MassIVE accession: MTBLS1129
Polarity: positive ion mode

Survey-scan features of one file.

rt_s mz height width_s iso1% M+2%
471 600.400 3.8e4 3 29 -
471 581.364 2.1e4 28 31 -
471 538.345 8.4e3 4 52 -
471 766.560 5.5e3 3 - -
472 457.347 7.6e3 3 30 -
472 352.226 5.4e3 4 - -
472 229.142 7.4e3 3 - -
472 197.172 2.5e4 101 - -
472 559.130 1.7e4 3 51 33
472 371.099 1.4e4 2 33 22
472 355.068 1.0e4 3 36 -
473 406.264 7.0e3 40 - -
473 400.306 4.8e3 3 - -
473 762.600 7.3e3 5 - -
473 115.963 4.9e3 23 - -
473 91.504 1.5e4 25 - -
473 444.331 2.0e4 73 - -
473 69.994 4.3e3 24 - -
474 98.961 1.7e4 24 - -
474 533.387 1.4e4 44 - -
474 100.956 6.8e3 25 - -
474 167.986 4.9e3 22 - -
474 460.271 4.4e3 13 - -
474 337.106 5.1e3 5 - -
474 163.097 4.9e3 18 - -
475 99.512 1.2e4 23 - -
475 665.465 8.6e3 20 25 -
475 111.019 5.0e3 15 - -
475 516.387 4.4e3 2 - -
475 141.983 3.5e4 25 - -
475 100.510 5.9e3 22 - -
475 136.020 5.0e3 14 - -
475 140.996 1.5e4 31 - -
475 143.959 1.0e4 24 - -
475 186.981 6.8e3 23 - -
475 445.335 4.9e3 20 - -
476 489.360 8.9e3 72 - -
476 236.070 5.9e3 3 - -
476 145.954 4.4e3 22 - -
476 184.984 1.6e4 24 - -
